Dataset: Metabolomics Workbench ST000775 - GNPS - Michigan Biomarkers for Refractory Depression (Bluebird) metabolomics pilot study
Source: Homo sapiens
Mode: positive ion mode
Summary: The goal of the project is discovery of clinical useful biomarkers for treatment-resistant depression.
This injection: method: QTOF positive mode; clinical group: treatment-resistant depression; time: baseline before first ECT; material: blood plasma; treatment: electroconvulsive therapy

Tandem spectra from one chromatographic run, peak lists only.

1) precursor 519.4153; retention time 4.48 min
mz <- c(59.0628, 177.0543, 347.2885, 347.3034, 443.3532, 457.3603, 475.3702, 501.3529, 501.4153, 519.4169)
intensity <- c(23, 17, 10, 6, 6, 3, 11, 100, 6, 47)

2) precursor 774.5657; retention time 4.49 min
mz <- c(184.0731, 714.4692, 756.5474)
intensity <- c(29, 4, 100)

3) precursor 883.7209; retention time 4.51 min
mz <- c(117.0914, 175.1327, 233.1753, 291.2164, 349.2619, 407.3017, 599.4340, 866.6903, 883.7160)
intensity <- c(4, 8, 7, 4, 4, 3, 100, 34, 80)

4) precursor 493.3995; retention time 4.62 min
mz <- c(59.0628, 238.9984, 308.1056, 364.1660, 364.1898, 476.2995, 493.3937)
intensity <- c(70, 4, 9, 8, 3, 13, 100)

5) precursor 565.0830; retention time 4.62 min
mz <- c(116.9682, 195.0345, 310.9953, 329.0060, 353.0444, 371.0539, 565.0901)
intensity <- c(5, 26, 5, 14, 3, 100, 3)

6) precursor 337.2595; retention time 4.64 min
mz <- c(59.0642, 201.0485, 216.9482, 277.0319, 279.0914, 337.2620)
intensity <- c(19, 22, 7, 34, 100, 6)

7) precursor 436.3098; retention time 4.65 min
mz <- c(57.0747, 98.9728, 113.0590, 125.0594, 127.1469, 149.0218, 153.0519, 163.0791, 207.1461, 217.1634, 239.1290, 254.1457, 275.1673, 278.2283, 290.1801, 296.1948, 306.2165, 310.2069, 322.2014, 324.2252, 348.2674, 351.2567, 352.2665, 366.2809, 374.2730, 376.2867, 376.3363, 380.2911, 394.2996, 394.3167, 418.3482, 419.1625, 419.2089, 419.3107, 419.3592, 436.3094)
intensity <- c(3, 4, 3, 6, 2, 4, 7, 2, 2, 2, 3, 3, 3, 3, 2, 6, 3, 2, 3, 11, 3, 2, 2, 3, 13, 54, 2, 9, 12, 5, 3, 17, 3, 15, 3, 100)

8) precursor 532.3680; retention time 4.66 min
mz <- c(116.9687, 195.0366, 532.3685)
intensity <- c(11, 100, 11)

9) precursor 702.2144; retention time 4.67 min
mz <- c(73.0467, 147.0698, 207.0310, 221.0809, 223.0662, 225.0392, 265.0277, 267.0011, 268.9688, 281.0530, 285.0122, 297.0849, 341.0167, 355.0718, 371.1020, 415.0340, 429.0887, 445.1189, 503.1057, 519.1338, 651.1515, 667.1724, 667.2113, 685.1860, 702.2125)
intensity <- c(3, 3, 7, 6, 13, 3, 3, 14, 3, 26, 3, 14, 34, 86, 62, 8, 48, 47, 8, 8, 4, 23, 3, 4, 100)

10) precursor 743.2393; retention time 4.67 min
mz <- c(59.0623, 184.0746, 743.2366)
intensity <- c(19, 1, 100)

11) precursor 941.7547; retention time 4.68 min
mz <- c(175.1333, 233.1746, 291.2187, 349.2597, 657.4750, 924.7335, 941.7589)
intensity <- c(8, 6, 5, 4, 100, 29, 86)

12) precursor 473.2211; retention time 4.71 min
mz <- c(147.0203, 147.1171, 165.0309, 210.9915, 229.0019, 305.0340, 361.0966, 417.1588, 473.2209)
intensity <- c(12, 4, 5, 3, 5, 5, 13, 100, 40)

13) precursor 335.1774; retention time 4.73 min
mz <- c(57.0729, 59.0673, 98.9720, 121.1050, 139.1267, 141.0620, 147.0789, 157.1057, 159.0802, 193.0457, 197.1328, 199.1506, 200.1117, 205.0378, 213.1640, 215.1415, 223.0503, 227.0879, 228.1393, 232.9799, 233.9886, 241.1598, 243.1764, 256.1919, 256.9668, 269.1846, 271.2038, 274.9687, 277.1349, 279.1166, 283.1354, 283.1505, 335.1769)
intensity <- c(7, 2, 2, 3, 1, 3, 2, 1, 4, 2, 4, 2, 1, 11, 11, 9, 18, 12, 5, 2, 1, 6, 15, 2, 21, 4, 33, 2, 5, 16, 4, 7, 100)

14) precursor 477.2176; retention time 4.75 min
mz <- c(213.1637, 215.1424, 223.0511, 243.1740, 271.2057, 279.1140, 305.0334, 335.1767, 361.0955, 417.1587)
intensity <- c(4, 11, 16, 4, 18, 28, 15, 58, 40, 100)

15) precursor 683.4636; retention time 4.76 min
mz <- c(59.0644, 280.1158, 500.4404, 509.1736, 510.1854, 511.1904, 566.2397, 567.2490, 621.3113, 622.3132, 623.3139, 623.4257, 624.3263, 624.4368, 643.2958)
intensity <- c(5, 4, 23, 6, 13, 18, 6, 11, 5, 46, 100, 5, 4, 39, 5)

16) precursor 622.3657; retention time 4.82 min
mz <- c(215.1434, 216.1465, 223.0518, 224.0553, 241.0616, 271.2058, 272.2086, 279.1143, 280.1171, 335.1772, 336.1809, 397.0598, 398.0635, 433.1535, 434.1582, 453.1219, 454.1262, 509.1846, 510.1878, 565.2468, 566.2506, 620.3208)
intensity <- c(5, 4, 19, 10, 3, 9, 13, 17, 13, 13, 18, 5, 5, 5, 6, 19, 30, 38, 100, 13, 73, 3)

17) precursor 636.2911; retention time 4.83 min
mz <- c(175.0249, 201.1293, 215.1338, 216.1462, 223.0459, 223.0548, 224.0565, 271.2049, 272.2043, 272.2115, 279.1089, 279.1244, 280.1176, 336.1778, 377.0988, 397.0620, 398.0398, 398.0835, 434.1607, 453.1227, 454.1238, 509.1811, 510.1723, 510.1924, 510.2102, 619.2974, 621.3010, 622.3057, 622.3242, 622.3533)
intensity <- c(7, 14, 15, 11, 8, 15, 4, 19, 8, 19, 30, 13, 6, 14, 20, 63, 5, 10, 21, 86, 100, 49, 45, 51, 32, 13, 13, 55, 56, 13)

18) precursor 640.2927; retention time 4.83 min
mz <- c(223.0513, 279.1145, 280.1170, 336.1803, 337.1827, 454.1253, 455.1279, 509.1851, 510.1874, 511.1906, 566.2499, 567.2528, 622.3140, 623.3141)
intensity <- c(3, 3, 4, 4, 4, 6, 8, 3, 17, 29, 9, 29, 8, 100)

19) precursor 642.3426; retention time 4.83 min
mz <- c(456.1232, 457.1309, 511.1859, 512.1946, 513.1960, 568.2441, 569.2571, 624.3190, 625.3195, 642.3441)
intensity <- c(3, 3, 5, 10, 12, 4, 12, 4, 100, 14)

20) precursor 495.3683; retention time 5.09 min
mz <- c(125.0598, 153.0539, 169.0474, 381.3374, 419.3514, 495.3683)
intensity <- c(9, 19, 3, 4, 100, 62)

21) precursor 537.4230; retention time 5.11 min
mz <- c(59.0622, 104.9955, 125.0584, 149.1310, 153.0535, 171.0627, 175.1144, 195.0384, 211.0593, 231.0855, 281.0523, 282.0494, 307.2981, 333.3000, 348.3185, 363.3438, 389.3455, 391.3374, 393.3354, 407.3536, 416.0476, 417.3371, 419.3417, 431.3512, 435.3504, 449.3648, 455.3050, 455.3483, 459.3430, 464.3758, 477.3545, 477.3951, 491.3712, 519.3694, 520.4630, 537.4255)
intensity <- c(36, 2, 12, 2, 20, 6, 3, 15, 3, 8, 8, 11, 5, 4, 2, 3, 13, 2, 12, 3, 5, 25, 5, 8, 3, 10, 5, 20, 8, 4, 15, 3, 4, 9, 3, 100)

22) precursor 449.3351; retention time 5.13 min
mz <- c(59.0623, 164.0985, 196.0416, 431.3987, 449.3380)
intensity <- c(63, 5, 3, 42, 100)

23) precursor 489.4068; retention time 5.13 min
mz <- c(59.0611, 116.9653, 127.1162, 190.0881, 195.0330, 195.0442, 204.1074, 237.0811, 295.1273, 328.2533, 429.3715, 431.3560, 447.3768, 456.3592, 456.3706, 489.4041)
intensity <- c(8, 6, 3, 2, 5, 11, 1, 23, 4, 3, 8, 18, 8, 6, 7, 100)

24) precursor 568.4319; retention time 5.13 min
mz <- c(59.0619, 104.9882, 119.0826, 157.0985, 210.1480, 211.1507, 215.1812, 420.2998, 476.3560, 476.3749, 485.3671, 486.3585, 486.3844, 568.4244)
intensity <- c(6, 2, 1, 4, 4, 3, 5, 5, 11, 2, 6, 7, 6, 100)

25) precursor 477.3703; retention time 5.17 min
mz <- c(59.0635, 195.0344, 271.2062, 279.1186, 305.0379, 335.1603, 335.1816, 361.0899, 417.1543, 445.3701, 460.2826, 477.3726)
intensity <- c(34, 2, 6, 4, 6, 4, 21, 14, 39, 24, 5, 100)

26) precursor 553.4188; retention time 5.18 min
mz <- c(59.0640, 357.2517, 420.3506, 443.3382, 553.4136)
intensity <- c(54, 4, 20, 4, 100)

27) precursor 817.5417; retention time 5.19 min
mz <- c(163.1136, 179.1064, 184.0737, 195.0363, 219.1740, 308.1208, 364.1820, 416.1842, 444.2180, 470.2285, 475.2599, 493.4778, 503.2864, 526.2935, 574.4424, 576.2687, 582.3400, 632.3326, 638.4482, 688.3937, 697.5250, 713.4832, 731.4863, 744.4537, 757.5226, 757.5500, 759.5727, 800.5137, 800.5495, 817.5504)
intensity <- c(6, 3, 8, 3, 16, 2, 3, 2, 4, 7, 3, 2, 9, 7, 1, 12, 2, 19, 5, 49, 7, 12, 3, 16, 3, 3, 15, 7, 2, 100)

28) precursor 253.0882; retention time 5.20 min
mz <- c(59.0635, 88.9379, 116.9686, 134.9796, 195.0368, 253.0903)
intensity <- c(43, 3, 70, 6, 100, 10)

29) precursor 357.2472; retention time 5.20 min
mz <- c(56.9686, 81.0679, 86.0954, 93.0716, 104.1063, 118.9204, 162.9470, 163.1223, 166.0582, 180.9561, 184.0740, 222.0254, 236.2336, 236.2569, 239.1444, 264.2717, 290.2833, 294.2124, 322.2886, 338.9733, 340.3258, 340.3476, 340.3699, 348.2441, 357.2481)
intensity <- c(1, 1, 2, 1, 2, 8, 29, 2, 2, 4, 6, 11, 9, 1, 5, 4, 2, 3, 2, 2, 2, 7, 1, 36, 100)

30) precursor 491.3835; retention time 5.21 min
mz <- c(59.0619, 431.2499, 491.3890)
intensity <- c(38, 5, 100)

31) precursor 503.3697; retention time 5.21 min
mz <- c(69.0723, 83.0900, 95.0856, 119.0876, 137.0603, 165.0903, 173.1257, 195.0306, 289.2118, 307.3015, 309.1276, 315.2370, 406.3500, 443.3473, 485.3659)
intensity <- c(4, 14, 15, 17, 76, 7, 14, 22, 9, 100, 18, 37, 10, 33, 46)

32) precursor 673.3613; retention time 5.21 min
mz <- c(184.0713, 195.0339, 358.2569, 509.1651, 615.1862)
intensity <- c(100, 69, 53, 16, 52)

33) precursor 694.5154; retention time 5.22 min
mz <- c(184.0736, 236.2350, 280.2603, 357.2571, 407.2623, 448.7850, 474.4634, 492.4593, 492.4823, 579.5344, 635.4417, 654.4147, 654.4459, 664.9727, 675.5478, 692.2562, 694.5159)
intensity <- c(1, 1, 2, 1, 1, 2, 7, 2, 6, 21, 1, 3, 1, 7, 1, 1, 100)

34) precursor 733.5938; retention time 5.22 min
mz <- c(184.0731, 675.5421, 733.5918)
intensity <- c(31, 100, 17)

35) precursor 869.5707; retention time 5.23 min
mz <- c(184.0729, 675.5435, 869.5763)
intensity <- c(21, 100, 16)

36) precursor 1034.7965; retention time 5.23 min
mz <- c(514.4520, 638.4387, 638.4673, 697.5240, 1034.7959)
intensity <- c(3, 14, 8, 100, 44)

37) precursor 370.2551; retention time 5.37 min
mz <- c(71.0772, 79.0513, 86.0980, 104.1109, 118.9237, 135.1162, 136.9332, 162.9478, 166.0648, 180.9575, 184.0732, 222.0176, 239.1386, 239.1523, 240.0365, 262.2518, 353.2501, 353.3424, 361.2514, 361.2760, 370.2585)
intensity <- c(1, 2, 2, 1, 5, 1, 2, 32, 2, 6, 5, 9, 2, 1, 4, 21, 2, 4, 31, 1, 100)

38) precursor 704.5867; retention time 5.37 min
mz <- c(184.0736, 185.0769, 186.0785, 187.0792, 686.5568, 702.3195)
intensity <- c(100, 46, 35, 5, 6, 3)

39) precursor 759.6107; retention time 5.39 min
mz <- c(184.0741, 701.5592, 759.6043)
intensity <- c(30, 100, 18)

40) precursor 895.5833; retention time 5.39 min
mz <- c(184.0734, 701.5587, 895.5854)
intensity <- c(19, 100, 18)
